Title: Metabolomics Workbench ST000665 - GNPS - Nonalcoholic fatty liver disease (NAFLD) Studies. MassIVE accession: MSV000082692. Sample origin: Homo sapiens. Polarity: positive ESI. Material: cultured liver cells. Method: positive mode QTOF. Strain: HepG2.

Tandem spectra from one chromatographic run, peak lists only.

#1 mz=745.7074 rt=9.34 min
strong (>30%): 551.6284 745.7029
medium (5-30%): 88.0772 354.4099 355.4115 550.6276 604.5378

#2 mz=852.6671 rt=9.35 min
strong (>30%): 195.0362 852.6642
medium (5-30%): 116.9682

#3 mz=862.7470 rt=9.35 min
strong (>30%): 862.7424
medium (5-30%): 549.4845 563.4634 575.5001 577.5189 589.4805 591.4937 845.7167
weak (<5%): 547.4728 617.5164 680.6096 757.7272 775.7306 827.7123

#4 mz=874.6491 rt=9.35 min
strong (>30%): 217.0177 680.6147
medium (5-30%): 184.0730 195.0353 757.7218
weak (<5%): 196.0405 575.5001

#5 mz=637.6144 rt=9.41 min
strong (>30%): 311.2574 608.6751 619.5942 619.6515 637.6063
medium (5-30%): 268.2997 269.3037 339.2899 369.3856 578.5999 579.6324 590.6424 602.5109 619.6252

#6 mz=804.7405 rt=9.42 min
strong (>30%): 609.6718 610.6748
medium (5-30%): 59.0630 100.1129 184.0726 608.6761 621.4880 745.4650

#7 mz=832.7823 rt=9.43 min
strong (>30%): 832.7786
medium (5-30%): 549.4845
weak (<5%): 59.0626 100.1127 113.0963 184.0723 195.0351 521.4556 547.4677 561.4492 691.6525 756.7228 815.6602 815.7280

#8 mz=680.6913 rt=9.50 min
strong (>30%): 662.6747 663.4517 680.6827
medium (5-30%): 369.3506 495.2641 551.3245 607.3899 644.6727 645.6158 663.5691 663.6223
weak (<5%): 295.2289 337.2756 368.3925

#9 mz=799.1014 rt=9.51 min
strong (>30%): 217.0176 411.0457 605.0710
medium (5-30%): 799.1019
weak (<5%): 587.0623

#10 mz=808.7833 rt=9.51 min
strong (>30%): 749.5076 808.7803
medium (5-30%): 88.0781 184.0731 521.4521 523.4686 535.4566 549.4843 603.5264 625.5106 625.5362 773.6017 773.6889 791.7253

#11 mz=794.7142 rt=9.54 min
strong (>30%): 777.7479 794.7105
medium (5-30%): 100.1128 522.5228 523.5180 523.5377 541.5388 653.5423 759.7360

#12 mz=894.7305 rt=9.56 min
strong (>30%): 577.5164 859.7681
medium (5-30%): 575.4998 578.5242 579.5250 593.5079 594.5147 595.5244 603.5312 605.5505 620.5331 621.5322 835.6227 877.7754

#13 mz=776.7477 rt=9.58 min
strong (>30%): 522.5220 758.7357 776.7411
medium (5-30%): 264.2667 502.4959 505.4221 507.4398 519.4333 521.4525 533.4539 540.5339
weak (<5%): 520.5052 545.4550 547.4709

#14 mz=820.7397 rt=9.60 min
strong (>30%): 820.7310
medium (5-30%): 100.1127 803.7624
weak (<5%): 184.0721 521.5072 522.5276 523.5314 547.4785 549.4857 743.6172 760.5613 762.5957 785.7674 803.6893

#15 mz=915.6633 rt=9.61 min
strong (>30%): 195.0365 915.6664
medium (5-30%): 534.4896 816.7448 898.7318
weak (<5%): 116.9683 552.4941 616.5046 721.4894 729.6404 853.5331 855.5892 880.7416 898.7701

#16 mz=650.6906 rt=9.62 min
strong (>30%): 650.6884
medium (5-30%): 59.0629 592.6364
weak (<5%): 264.2670 551.6021 632.6288 633.6202 648.6124

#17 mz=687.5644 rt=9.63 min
strong (>30%): 687.5611
medium (5-30%): 319.2220
weak (<5%): 89.0627 133.0895 177.1028 195.0361 259.2369 295.6866 369.3466 405.2992 493.5190 493.5504 614.6268 678.9152

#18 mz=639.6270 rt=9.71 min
strong (>30%): 313.2765 339.2884 340.2942 604.5075 604.5396 621.6161
medium (5-30%): 369.3540 383.3225 383.3640 445.3073 581.3284 594.6718 603.5394 622.6155

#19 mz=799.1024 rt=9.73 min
strong (>30%): 217.0183 411.0457 605.0685
medium (5-30%): 799.0991

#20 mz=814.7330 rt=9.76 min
strong (>30%): 184.0733 237.0826 545.4514 547.4708 578.6560
medium (5-30%): 195.0359 543.4357 549.4832 603.0217 620.6647 621.0385 629.5561 729.6332 797.6683

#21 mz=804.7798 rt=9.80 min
strong (>30%): 522.5214 533.4532 540.5309 547.4677 786.7635
medium (5-30%): 284.2926 504.5118 505.4222 507.4370 519.4355 535.4675 549.4832 561.4838 575.5004

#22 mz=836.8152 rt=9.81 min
strong (>30%): 88.0763 549.4844
medium (5-30%): 551.5013 577.5172 819.7654
weak (<5%): 59.0629 563.5137

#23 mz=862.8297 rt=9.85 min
strong (>30%): 88.0775 575.5023 577.5179
medium (5-30%): 59.0632 547.4693 549.4917 551.5002 563.5150 589.4760 591.4963 603.5363 845.7751

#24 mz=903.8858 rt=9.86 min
strong (>30%): 804.7741 903.8840
medium (5-30%): 522.5239 540.5377 603.5345 604.5350 786.7666 797.6633 821.6583

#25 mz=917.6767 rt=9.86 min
strong (>30%): 195.0362
medium (5-30%): 562.5114 578.5145 604.5408 618.5215 681.6318 771.6526 772.6367 797.6398 797.6808 818.7819 835.6730 857.6516 900.7657

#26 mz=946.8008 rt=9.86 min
strong (>30%): 195.0364 603.5342 619.5295 631.5665 647.5557
medium (5-30%): 196.0402 577.5201 605.5416 629.5344 763.6594 771.6344 911.7920 911.8204 929.8101

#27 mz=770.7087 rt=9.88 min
strong (>30%): 629.5444 770.7009
medium (5-30%): 495.4354 496.4374 497.4486 498.4486 499.4451 523.4598 524.4597 525.4715 552.5024
weak (<5%): 184.0755 526.4834 553.5092

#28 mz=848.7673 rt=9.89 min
strong (>30%): 848.7606
medium (5-30%): 100.1134
weak (<5%): 83.0870 549.4896 575.4986 577.5134 594.4521 596.4719 598.4752 790.6279 813.7937 831.6161 831.7893 831.8251

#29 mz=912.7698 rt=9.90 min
strong (>30%): 912.7646
medium (5-30%): 577.5218 603.5278
weak (<5%): 88.0771 100.1129 494.5718 523.4680 549.4741 601.5062 613.4835 827.7114 877.7306 895.7172 895.7644

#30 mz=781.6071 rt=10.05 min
strong (>30%): 507.4373 508.4435 509.4551 510.4575 522.4575 523.4710 524.4738 535.4734 536.4728 537.4882 538.4908 552.5057 781.6135
medium (5-30%): 521.4559
